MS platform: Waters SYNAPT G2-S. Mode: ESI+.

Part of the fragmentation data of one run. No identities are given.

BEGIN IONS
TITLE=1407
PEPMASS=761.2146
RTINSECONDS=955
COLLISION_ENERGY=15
281.0510 100
283.0482 62
282.0514 57
343.0146 47
341.0163 40
342.0183 36
221.0845 33
147.0668 29
207.0332 26
431.0882 23
END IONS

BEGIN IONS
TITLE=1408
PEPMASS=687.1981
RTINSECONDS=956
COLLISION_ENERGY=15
341.9796 100
341.0173 99
343.0171 78
431.0878 75
342.0159 74
221.0855 52
207.0330 48
343.0094 45
209.0288 42
357.0677 42
END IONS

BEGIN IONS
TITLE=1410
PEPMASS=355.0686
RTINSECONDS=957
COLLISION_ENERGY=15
267.0002 100
250.9665 89
324.9849 67
268.0021 56
326.9620 48
326.9714 39
296.9246 34
341.0135 27
266.9942 27
327.0025 25
END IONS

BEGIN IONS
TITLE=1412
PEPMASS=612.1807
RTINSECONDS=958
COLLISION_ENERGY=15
451.9995 100
357.0675 100
281.0516 90
267.9994 82
441.9059 81
356.0698 76
355.0704 72
221.0850 71
268.9966 66
266.9963 54
END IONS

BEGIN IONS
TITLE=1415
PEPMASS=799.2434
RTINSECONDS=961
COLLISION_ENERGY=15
788.1134 100
524.4685 38
503.6908 33
552.4995 30
772.6335 27
417.0369 25
708.2589 18
538.4891 17
553.5035 17
427.3065 16
END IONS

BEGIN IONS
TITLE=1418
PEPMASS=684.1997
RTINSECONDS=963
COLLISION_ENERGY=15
341.0170 100
429.0872 53
207.0321 42
342.0169 37
355.0684 37
221.0838 34
266.9977 29
147.0662 25
281.0499 24
343.0147 19
END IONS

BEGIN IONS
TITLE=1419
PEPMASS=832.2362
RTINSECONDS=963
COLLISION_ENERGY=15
355.0692 100
281.0503 67
221.0837 42
356.0695 33
266.9986 30
341.0180 25
282.0519 18
147.0661 17
207.0307 17
832.2323 17
END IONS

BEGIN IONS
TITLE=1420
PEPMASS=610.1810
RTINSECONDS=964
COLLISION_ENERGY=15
355.0702 100
266.9986 59
221.0853 43
281.0504 36
356.0708 28
400.9821 19
357.0699 16
326.9647 14
282.0512 14
147.0648 10
END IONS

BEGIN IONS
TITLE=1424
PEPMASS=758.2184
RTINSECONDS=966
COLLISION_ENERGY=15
281.0506 100
341.0162 38
282.0518 29
147.0658 26
221.0847 25
207.0326 21
342.0171 19
326.9656 16
429.0866 16
758.2177 16
END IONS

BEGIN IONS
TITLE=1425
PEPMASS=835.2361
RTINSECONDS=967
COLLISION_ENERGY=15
357.0671 100
355.0672 95
281.0501 75
356.0684 63
221.0831 59
182.2078 48
266.9985 47
283.0453 37
223.0805 32
565.5131 30
END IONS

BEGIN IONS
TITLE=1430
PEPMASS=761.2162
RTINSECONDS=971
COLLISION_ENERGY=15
281.0512 100
283.0480 88
341.0168 40
282.0479 38
761.2175 38
221.0844 37
343.0144 36
147.0658 33
284.0476 28
207.0328 26
END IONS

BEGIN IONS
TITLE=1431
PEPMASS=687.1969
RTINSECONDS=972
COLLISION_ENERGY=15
343.0175 100
341.0164 76
431.0861 63
207.0325 47
221.0850 44
342.0141 43
342.0229 40
344.0169 40
268.9951 39
402.9788 37
END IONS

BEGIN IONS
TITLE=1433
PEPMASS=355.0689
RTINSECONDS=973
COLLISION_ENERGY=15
266.9970 100
162.9309 94
250.9696 86
324.9859 50
326.9642 45
252.9659 35
251.9688 29
268.9777 25
267.9982 25
326.9954 21
END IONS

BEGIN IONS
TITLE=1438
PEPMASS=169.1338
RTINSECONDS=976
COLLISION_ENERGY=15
115.6084 100
END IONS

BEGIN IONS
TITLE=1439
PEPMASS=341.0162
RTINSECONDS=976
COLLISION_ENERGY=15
326.9652 100
324.9875 41
327.9633 35
296.9148 12
239.1191 12
325.9852 11
240.2340 10
281.0487 9
185.8668 8
105.0349 7
END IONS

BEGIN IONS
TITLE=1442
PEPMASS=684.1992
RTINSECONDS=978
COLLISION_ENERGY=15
341.0168 100
429.0873 45
221.0842 39
355.0697 34
342.0179 29
207.0328 25
281.0518 24
266.9984 22
430.0883 22
147.0656 19
END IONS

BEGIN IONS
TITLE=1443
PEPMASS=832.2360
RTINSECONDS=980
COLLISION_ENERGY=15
355.0692 100
281.0502 69
221.0842 41
266.9991 35
356.0697 32
341.0175 22
207.0320 20
357.0675 20
147.0654 16
282.0494 14
END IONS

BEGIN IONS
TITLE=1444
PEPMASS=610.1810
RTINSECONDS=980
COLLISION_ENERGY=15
355.0687 100
266.9981 78
221.0839 57
281.0504 53
356.0703 37
357.0675 24
147.0653 20
400.9833 18
267.9981 16
401.9832 15
END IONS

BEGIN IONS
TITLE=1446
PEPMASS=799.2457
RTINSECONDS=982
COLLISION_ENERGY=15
774.6476 100
521.4571 83
355.0655 63
503.4069 63
772.6337 50
147.0704 49
516.2725 49
109.1040 49
342.9452 42
607.1656 36
END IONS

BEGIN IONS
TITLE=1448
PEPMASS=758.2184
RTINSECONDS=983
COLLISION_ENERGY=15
281.0502 100
341.0174 47
221.0847 30
282.0516 28
147.0654 25
207.0323 19
355.0701 19
429.0878 17
415.0355 17
283.0493 16
END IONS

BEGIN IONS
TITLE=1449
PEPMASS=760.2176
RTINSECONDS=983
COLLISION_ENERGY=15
281.0507 100
282.0514 64
341.0172 47
283.0489 44
221.0838 33
343.0152 30
147.0657 30
207.0328 22
326.9655 18
222.0847 18
END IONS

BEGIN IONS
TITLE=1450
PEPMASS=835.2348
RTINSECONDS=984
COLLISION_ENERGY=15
357.0667 100
355.0688 76
281.0511 66
356.0690 41
266.9976 41
283.0494 37
221.0829 37
343.0155 30
282.0503 30
358.0665 24
END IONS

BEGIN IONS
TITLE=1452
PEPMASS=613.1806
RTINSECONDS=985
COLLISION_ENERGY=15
357.0680 100
266.9966 76
356.0677 57
268.9937 52
281.0497 49
283.0441 41
357.0578 40
402.9758 38
267.9968 37
221.0855 36
END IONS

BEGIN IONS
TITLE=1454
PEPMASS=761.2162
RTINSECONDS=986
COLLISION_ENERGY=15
281.0515 100
283.0489 73
282.0508 63
341.0171 39
343.0133 29
147.0668 29
221.0822 29
207.0319 27
342.0169 24
761.2175 24
END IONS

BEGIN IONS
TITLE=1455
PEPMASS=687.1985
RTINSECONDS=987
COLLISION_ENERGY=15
343.0154 100
431.0854 70
342.0178 62
341.0176 61
528.7911 56
221.0854 53
207.0324 44
344.0143 44
208.0326 38
266.9983 34
END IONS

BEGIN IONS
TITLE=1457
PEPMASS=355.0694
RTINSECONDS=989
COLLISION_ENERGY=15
250.9653 100
324.9854 99
266.9972 66
326.9633 61
267.0035 58
324.9936 49
324.9797 46
267.9954 35
285.0144 35
268.9965 33
END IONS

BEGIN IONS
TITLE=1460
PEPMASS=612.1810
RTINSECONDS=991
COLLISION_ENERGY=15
266.9988 100
357.0688 96
356.0701 93
355.0674 67
221.0856 48
268.0001 47
281.0495 47
268.9960 39
358.0667 37
331.1755 34
END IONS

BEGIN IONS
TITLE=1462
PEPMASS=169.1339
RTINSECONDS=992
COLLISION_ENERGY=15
152.1107 100
156.0588 50
169.1373 48
154.0748 38
119.9967 33
111.0566 29
167.0677 29
END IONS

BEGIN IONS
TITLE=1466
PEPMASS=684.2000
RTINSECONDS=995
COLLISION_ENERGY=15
341.0172 100
429.0882 54
221.0847 35
207.0321 30
281.0508 26
266.9984 26
342.0180 26
355.0684 26
430.0860 23
147.0659 23
END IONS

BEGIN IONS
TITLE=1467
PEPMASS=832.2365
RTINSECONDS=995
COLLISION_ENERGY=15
355.0694 100
281.0501 73
221.0842 37
266.9992 34
356.0700 31
341.0169 24
357.0668 21
147.0663 21
282.0503 17
326.9650 15
END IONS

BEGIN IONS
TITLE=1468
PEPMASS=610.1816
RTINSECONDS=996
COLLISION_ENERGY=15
355.0682 100
266.9984 67
221.0854 52
281.0501 44
356.0702 39
147.0664 28
400.9827 22
357.0663 21
326.9650 19
267.9994 15
END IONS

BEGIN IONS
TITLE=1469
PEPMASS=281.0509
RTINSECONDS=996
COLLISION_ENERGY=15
248.9855 100
250.9682 76
178.9662 60
192.9816 39
268.9759 36
267.0008 27
123.0927 20
180.0840 20
198.0085 20
265.0201 18
END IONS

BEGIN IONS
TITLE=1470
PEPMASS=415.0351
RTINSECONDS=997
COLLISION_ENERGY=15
326.9657 100
180.8743 22
327.9662 19
327.9581 14
415.0341 10
384.9501 7
386.9740 6
400.9794 5
386.9651 4
328.9669 4
END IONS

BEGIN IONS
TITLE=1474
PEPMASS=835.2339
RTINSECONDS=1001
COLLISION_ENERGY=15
355.0685 100
357.0675 87
281.0506 71
221.0837 61
266.9978 54
356.0678 51
283.0481 48
222.0868 33
358.0662 30
835.2375 28
END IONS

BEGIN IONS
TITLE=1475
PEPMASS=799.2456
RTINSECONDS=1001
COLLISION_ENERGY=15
267.0017 100
181.1447 83
364.6785 74
634.4442 68
600.9971 68
634.4333 63
785.7191 62
462.4156 60
665.5855 57
222.1874 55
END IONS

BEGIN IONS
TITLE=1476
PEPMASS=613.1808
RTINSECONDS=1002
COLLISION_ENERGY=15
357.0662 100
355.0687 69
268.9955 67
266.9981 53
221.0839 50
283.0468 47
358.0662 45
356.0725 38
268.0009 37
168.1982 33
END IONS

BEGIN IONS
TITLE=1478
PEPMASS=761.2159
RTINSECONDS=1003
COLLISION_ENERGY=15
281.0503 100
283.0487 63
282.0518 48
343.0144 35
221.0856 35
342.0161 31
147.0659 27
284.0486 20
341.0209 16
761.2151 16
END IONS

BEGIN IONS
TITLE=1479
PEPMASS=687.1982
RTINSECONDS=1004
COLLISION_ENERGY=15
343.0166 100
341.0169 69
342.0195 68
431.0845 53
344.0161 49
207.0331 42
357.0676 35
356.0686 32
221.0824 31
209.0299 28
END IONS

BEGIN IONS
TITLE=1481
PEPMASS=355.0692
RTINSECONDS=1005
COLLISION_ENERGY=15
266.9986 100
117.0025 81
324.9867 71
250.9684 61
341.0166 36
326.9716 32
269.0001 23
325.9863 20
294.9413 18
267.9967 18
END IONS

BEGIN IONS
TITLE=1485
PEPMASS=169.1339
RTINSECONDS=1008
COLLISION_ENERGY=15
169.1333 100
121.1301 53
111.0922 44
152.0603 44
155.0583 38
152.9945 30
150.0350 28
152.0695 27
END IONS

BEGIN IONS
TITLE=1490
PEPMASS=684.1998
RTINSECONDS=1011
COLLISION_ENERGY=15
341.0168 100
429.0869 53
355.0697 38
221.0840 36
207.0325 35
281.0500 29
342.0167 29
266.9986 27
430.0882 24
343.0145 19
END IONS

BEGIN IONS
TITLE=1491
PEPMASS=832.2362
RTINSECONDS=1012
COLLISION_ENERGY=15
355.0684 100
281.0504 73
221.0852 50
356.0692 32
266.9980 31
341.0166 25
282.0508 20
147.0659 20
207.0327 19
832.2393 15
END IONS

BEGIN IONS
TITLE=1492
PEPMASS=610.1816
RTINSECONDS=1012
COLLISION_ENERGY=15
355.0695 100
266.9987 66
281.0510 49
221.0843 47
356.0696 27
147.0660 24
282.0508 16
267.9979 16
400.9857 16
357.0709 13
END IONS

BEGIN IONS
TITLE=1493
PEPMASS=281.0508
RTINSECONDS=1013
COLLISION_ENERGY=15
250.9680 100
222.9372 53
266.9942 49
248.9925 33
265.0170 32
202.9973 26
134.9953 25
179.0010 23
267.0004 23
192.9858 21
END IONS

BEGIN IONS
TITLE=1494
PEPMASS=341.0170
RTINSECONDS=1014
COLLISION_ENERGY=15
326.9646 100
327.9627 12
324.9844 12
296.9190 11
240.2317 7
326.9851 6
281.0558 5
224.0764 5
339.0858 5
327.7879 5
END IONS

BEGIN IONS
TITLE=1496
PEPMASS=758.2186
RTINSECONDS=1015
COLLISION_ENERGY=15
281.0505 100
341.0169 47
221.0847 29
282.0510 25
147.0655 24
355.0687 22
207.0324 20
415.0363 17
429.0873 17
326.9654 17
END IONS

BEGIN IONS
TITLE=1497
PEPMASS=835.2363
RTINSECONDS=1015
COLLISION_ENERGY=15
355.0690 100
356.0682 57
283.0470 55
281.0504 53
357.0637 52
282.0504 42
221.0862 35
835.2389 31
266.9986 29
357.0742 29
END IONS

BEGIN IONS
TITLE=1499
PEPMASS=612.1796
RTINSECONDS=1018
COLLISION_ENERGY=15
357.0695 100
356.0697 86
355.0682 78
221.0845 77
266.9988 60
281.0502 51
267.9965 38
283.0481 35
147.0653 28
282.0550 26
END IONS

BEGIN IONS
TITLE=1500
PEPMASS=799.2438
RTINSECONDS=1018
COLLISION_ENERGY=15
184.0651 100
267.0002 91
799.2358 91
281.0507 86
154.1220 71
316.9243 65
772.6487 60
341.0131 58
495.4241 54
326.2164 48
END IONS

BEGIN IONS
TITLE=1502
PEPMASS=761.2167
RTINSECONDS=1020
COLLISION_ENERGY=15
281.0504 100
283.0488 67
282.0519 50
147.0659 39
343.0142 38
221.0826 32
341.0161 30
284.0477 28
207.0320 28
328.9637 24
END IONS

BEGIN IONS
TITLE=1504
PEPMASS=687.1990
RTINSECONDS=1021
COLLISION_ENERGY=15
343.0161 100
431.0851 80
342.0164 69
341.0162 68
355.0671 41
357.0681 40
432.0863 35
207.0312 35
281.0497 33
267.9993 33
END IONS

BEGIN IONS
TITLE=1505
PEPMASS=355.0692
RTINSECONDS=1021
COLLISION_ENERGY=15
267.0036 100
266.9940 77
250.9660 70
324.9848 68
251.9665 53
326.9675 52
268.9928 45
326.9951 39
286.7922 33
340.1913 32
END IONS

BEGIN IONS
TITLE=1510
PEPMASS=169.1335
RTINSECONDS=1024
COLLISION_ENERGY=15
110.0039 100
169.1340 28
116.0600 27
121.0763 21
156.0806 20
162.9506 11
153.0899 10
END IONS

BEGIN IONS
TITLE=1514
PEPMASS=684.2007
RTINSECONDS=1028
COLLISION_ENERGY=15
341.0176 100
429.0876 44
221.0842 37
207.0329 34
355.0697 31
266.9985 28
342.0182 27
430.0880 24
147.0660 21
281.0511 21
END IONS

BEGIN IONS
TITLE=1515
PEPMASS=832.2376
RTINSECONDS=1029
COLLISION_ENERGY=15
355.0695 100
281.0514 69
221.0849 47
356.0691 32
266.9986 32
341.0175 30
147.0659 21
207.0325 20
282.0506 18
357.0660 15
END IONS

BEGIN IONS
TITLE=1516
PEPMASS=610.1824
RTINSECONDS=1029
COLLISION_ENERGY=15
355.0693 100
266.9978 52
281.0506 51
221.0853 37
356.0715 30
400.9827 28
147.0657 19
357.0668 18
268.0007 15
282.0504 15
END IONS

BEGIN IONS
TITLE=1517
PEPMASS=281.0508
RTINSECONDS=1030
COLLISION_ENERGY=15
250.9664 100
178.9660 26
266.9996 23
179.0010 20
248.9904 18
192.9774 17
250.9891 16
183.0650 15
251.9697 15
166.1133 14
END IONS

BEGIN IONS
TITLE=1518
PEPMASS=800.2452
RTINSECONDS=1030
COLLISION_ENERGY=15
184.0741 100
409.2679 53
662.3666 36
786.6011 35
123.1163 33
572.1392 32
594.0768 32
443.3631 31
631.5594 31
734.6910 30
END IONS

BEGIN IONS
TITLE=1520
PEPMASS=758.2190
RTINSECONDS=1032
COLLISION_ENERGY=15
281.0511 100
341.0175 39
221.0846 28
282.0512 25
147.0661 21
429.0888 17
326.9653 16
355.0684 15
415.0370 15
503.1055 13
END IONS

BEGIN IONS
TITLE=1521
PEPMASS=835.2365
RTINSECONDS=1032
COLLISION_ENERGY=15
355.0702 100
221.0841 70
357.0712 62
281.0507 61
356.0705 58
357.0630 37
283.0480 31
358.0702 31
282.0493 27
268.9978 27
END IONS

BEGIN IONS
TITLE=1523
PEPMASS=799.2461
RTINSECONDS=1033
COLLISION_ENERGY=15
524.4833 100
355.1636 89
576.0970 88
302.9150 79
281.0466 70
184.0731 68
282.0454 55
549.4797 54
247.1329 52
552.4804 52
END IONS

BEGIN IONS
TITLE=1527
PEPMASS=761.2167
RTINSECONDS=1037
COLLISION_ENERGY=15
281.0509 100
283.0486 63
343.0153 34
341.0157 32
282.0489 30
147.0652 22
221.0841 21
284.0496 20
282.0556 19
417.0350 18
END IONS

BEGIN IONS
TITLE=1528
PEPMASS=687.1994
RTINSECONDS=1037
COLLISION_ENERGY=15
343.0142 100
431.0846 89
341.0186 76
342.0157 49
432.0829 46
207.0314 37
343.0208 36
429.0875 30
357.0645 29
281.0503 28
END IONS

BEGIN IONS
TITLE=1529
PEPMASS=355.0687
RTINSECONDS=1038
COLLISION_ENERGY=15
266.9985 100
324.9847 38
250.9712 33
250.9650 31
340.1974 19
341.0201 18
268.0013 16
267.9953 16
222.9408 15
326.9675 15
END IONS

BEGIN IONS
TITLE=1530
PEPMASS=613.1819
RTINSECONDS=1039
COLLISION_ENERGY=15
357.0688 100
221.0862 42
283.0457 33
356.0733 30
267.9970 29
358.0648 27
267.0013 25
268.9984 24
355.0693 24
356.0629 24
END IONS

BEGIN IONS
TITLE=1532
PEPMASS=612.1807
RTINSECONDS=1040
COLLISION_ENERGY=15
357.0677 100
266.9990 83
355.0699 79
356.0693 72
221.0834 68
281.0499 65
268.0015 49
283.0472 38
282.0523 37
147.0664 28
END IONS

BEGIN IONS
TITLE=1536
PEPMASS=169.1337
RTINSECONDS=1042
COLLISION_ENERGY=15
169.1315 100
110.0809 35
END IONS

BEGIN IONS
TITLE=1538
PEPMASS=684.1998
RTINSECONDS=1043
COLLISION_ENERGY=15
341.0173 100
429.0880 45
221.0843 39
207.0324 35
342.0172 34
355.0692 34
266.9985 27
281.0501 25
147.0661 24
343.0157 21
END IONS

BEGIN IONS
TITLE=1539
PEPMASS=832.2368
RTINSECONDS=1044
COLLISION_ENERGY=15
355.0682 100
281.0503 69
221.0839 46
356.0685 34
341.0167 28
266.9987 23
207.0321 20
357.0664 20
282.0514 15
147.0664 15
END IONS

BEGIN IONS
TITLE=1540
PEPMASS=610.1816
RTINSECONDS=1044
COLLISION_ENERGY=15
355.0687 100
266.9985 64
281.0504 55
221.0838 50
356.0710 36
147.0660 21
267.9988 20
400.9828 19
357.0642 17
268.9958 13
END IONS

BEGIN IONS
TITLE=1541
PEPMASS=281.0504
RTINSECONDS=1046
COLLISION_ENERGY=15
250.9651 100
265.0200 88
205.0175 66
266.9944 62
178.9659 55
205.0125 44
250.9713 42
248.9875 39
249.9862 33
235.1283 29
END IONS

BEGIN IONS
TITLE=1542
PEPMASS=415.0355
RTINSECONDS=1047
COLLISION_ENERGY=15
326.9652 100
328.9617 47
327.9626 26
400.9805 18
400.9879 17
107.0861 14
386.9647 13
296.9233 12
384.9488 11
370.9353 9
END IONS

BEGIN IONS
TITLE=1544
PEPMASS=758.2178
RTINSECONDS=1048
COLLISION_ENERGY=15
281.0506 100
341.0168 49
221.0845 33
282.0511 28
147.0655 20
207.0315 18
326.9648 18
429.0880 17
758.2156 17
415.0352 17
END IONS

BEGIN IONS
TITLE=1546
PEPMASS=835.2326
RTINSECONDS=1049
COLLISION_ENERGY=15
357.0663 100
355.0674 73
281.0514 67
221.0843 59
356.0694 43
282.0489 39
147.0665 31
266.9962 25
341.0171 24
222.0876 22
END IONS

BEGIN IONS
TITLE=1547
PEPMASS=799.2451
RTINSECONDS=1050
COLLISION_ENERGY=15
222.0919 100
184.0757 62
492.1066 57
559.1034 55
344.9707 51
783.5841 48
679.3671 43
360.8849 42
342.0182 39
700.1748 36
END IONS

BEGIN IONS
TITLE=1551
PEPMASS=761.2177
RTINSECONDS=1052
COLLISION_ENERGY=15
281.0507 100
282.0522 63
283.0482 61
341.0178 52
221.0835 44
342.0182 37
343.0153 35
147.0660 32
207.0335 26
282.0464 23
END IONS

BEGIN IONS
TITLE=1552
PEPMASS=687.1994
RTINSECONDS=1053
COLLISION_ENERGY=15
343.0157 100
342.0167 69
341.0161 69
431.0857 68
207.0336 48
147.0654 42
357.0674 41
221.0848 40
266.9976 32
283.0480 27
END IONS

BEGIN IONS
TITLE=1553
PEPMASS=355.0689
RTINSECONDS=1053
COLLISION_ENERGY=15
266.9938 100
324.9871 97
341.0142 73
327.0058 73
267.9978 63
267.0006 59
223.0832 34
325.9875 34
339.1883 34
178.9626 33
END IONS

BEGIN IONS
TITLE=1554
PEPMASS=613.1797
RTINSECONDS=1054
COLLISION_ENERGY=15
357.0695 100
355.0696 56
268.9943 50
358.0669 50
223.0836 47
266.9981 46
402.9806 40
282.0500 36
267.9984 36
147.0664 30
END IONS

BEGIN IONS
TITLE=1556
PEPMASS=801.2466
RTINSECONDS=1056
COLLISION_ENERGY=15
779.9585 100
418.4828 90
778.8475 80
438.4682 78
305.9906 76
459.0995 73
440.9446 70
104.9869 64
238.8270 64
453.9579 64
END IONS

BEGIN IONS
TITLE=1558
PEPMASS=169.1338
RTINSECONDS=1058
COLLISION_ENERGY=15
151.1242 100
144.0810 94
169.1310 87
161.8500 71
141.9554 58
106.0655 52
130.0655 49
166.9379 45
END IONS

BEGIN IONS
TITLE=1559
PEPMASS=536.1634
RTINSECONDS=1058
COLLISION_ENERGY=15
281.0479 100
281.0552 87
147.0664 69
282.0514 41
326.9622 27
327.9650 25
283.0525 23
149.0458 22
415.0388 21
221.0837 17
END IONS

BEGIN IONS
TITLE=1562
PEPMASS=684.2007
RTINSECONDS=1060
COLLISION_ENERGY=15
341.0172 100
429.0877 50
207.0326 39
221.0841 37
355.0685 33
266.9984 32
342.0177 30
281.0510 27
430.0878 22
343.0152 22
END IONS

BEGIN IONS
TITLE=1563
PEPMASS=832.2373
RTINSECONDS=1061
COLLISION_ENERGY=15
355.0698 100
281.0508 76
221.0840 46
356.0703 41
266.9990 41
341.0180 30
207.0336 22
282.0507 22
832.2379 18
147.0672 16
END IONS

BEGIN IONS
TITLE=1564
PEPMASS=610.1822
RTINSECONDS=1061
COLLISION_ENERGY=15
355.0692 100
266.9998 67
281.0515 60
221.0857 44
356.0699 34
357.0667 27
282.0520 21
267.9981 20
400.9841 20
147.0659 15
END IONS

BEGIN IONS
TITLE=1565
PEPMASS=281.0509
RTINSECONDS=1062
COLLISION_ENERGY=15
250.9662 100
265.0179 41
222.9384 39
248.9926 38
209.1162 36
249.9904 34
267.0032 33
248.9853 32
266.0162 30
182.0995 28
END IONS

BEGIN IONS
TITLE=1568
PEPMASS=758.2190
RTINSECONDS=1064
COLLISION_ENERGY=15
281.0506 100
341.0173 44
282.0515 29
221.0840 24
147.0663 24
415.0362 21
207.0322 18
326.9650 16
355.0698 16
429.0875 16
END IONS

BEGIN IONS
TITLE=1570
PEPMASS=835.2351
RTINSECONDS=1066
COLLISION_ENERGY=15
357.0690 100
281.0496 92
356.0711 77
283.0479 67
221.0838 64
355.0676 52
147.0665 34
355.0750 33
341.0161 32
222.0860 32
END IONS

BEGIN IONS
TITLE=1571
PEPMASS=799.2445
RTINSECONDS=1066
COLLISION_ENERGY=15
515.3841 100
267.9958 69
421.3319 69
766.8044 69
281.0473 63
423.7294 63
603.5440 63
367.0996 58
518.4197 54
771.5080 52
END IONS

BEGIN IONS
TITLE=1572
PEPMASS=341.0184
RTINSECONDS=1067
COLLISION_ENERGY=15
326.9637 100
240.2330 30
296.9189 20
324.9857 18
325.9883 12
327.9628 10
296.2928 8
297.9146 8
238.9323 6
124.1134 5
END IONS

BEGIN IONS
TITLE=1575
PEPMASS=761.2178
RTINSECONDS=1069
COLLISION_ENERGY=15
281.0507 100
283.0490 56
282.0516 53
147.0661 39
221.0837 37
342.0187 33
343.0144 31
341.0177 29
207.0320 23
431.0833 15
END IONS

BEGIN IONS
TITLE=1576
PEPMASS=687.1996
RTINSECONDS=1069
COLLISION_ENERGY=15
343.0164 100
431.0840 46
341.0166 43
357.0689 35
342.0226 26
221.0870 26
430.0874 25
342.0115 25
356.0688 23
207.0327 23
END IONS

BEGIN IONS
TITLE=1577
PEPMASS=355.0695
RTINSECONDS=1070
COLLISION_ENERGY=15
267.0006 100
250.9651 96
324.9864 94
326.9664 61
341.0258 40
327.0001 37
340.1841 35
324.3298 33
339.1759 33
268.9746 31
END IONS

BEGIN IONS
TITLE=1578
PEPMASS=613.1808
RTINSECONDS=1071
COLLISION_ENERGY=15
357.0646 100
283.0511 49
268.9988 49
358.0727 45
147.0644 43
266.9960 40
355.0692 39
267.0038 33
402.9837 32
267.9994 31
END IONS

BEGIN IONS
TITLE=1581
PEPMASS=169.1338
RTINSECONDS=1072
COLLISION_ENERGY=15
169.1309 100
113.0357 88
111.0930 86
116.0546 81
127.0556 61
142.0960 56
151.0831 42
131.0348 36
113.0692 32
134.0993 25
END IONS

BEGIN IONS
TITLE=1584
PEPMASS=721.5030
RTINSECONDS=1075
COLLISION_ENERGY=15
672.3058 100
481.3889 73
693.5284 69
182.1228 64
149.0944 55
451.3310 53
314.2729 50
214.1522 48
409.4083 48
133.0863 45
END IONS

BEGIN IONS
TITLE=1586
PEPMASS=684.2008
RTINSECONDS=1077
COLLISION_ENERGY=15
341.0175 100
429.0881 54
355.0693 39
221.0846 37
281.0507 35
207.0327 32
266.9995 31
342.0185 30
343.0158 23
147.0661 20
END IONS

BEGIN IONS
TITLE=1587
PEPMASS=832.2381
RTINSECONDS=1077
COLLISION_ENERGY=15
355.0693 100
281.0510 75
221.0845 38
266.9995 33
356.0699 33
341.0185 31
832.2371 20
282.0527 20
207.0336 19
147.0658 18
END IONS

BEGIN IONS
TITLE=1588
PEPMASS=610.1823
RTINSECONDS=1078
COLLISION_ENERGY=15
355.0694 100
266.9994 63
281.0511 44
356.0691 35
221.0850 34
147.0672 20
400.9852 20
282.0505 18
267.9995 18
357.0657 15
END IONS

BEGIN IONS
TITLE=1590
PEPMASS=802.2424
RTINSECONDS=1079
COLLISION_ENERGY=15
341.3026 100
533.4485 82
800.6943 82
343.0766 67
563.0385 65
413.2566 60
776.6598 55
356.0702 53
731.4891 52
506.8606 50
END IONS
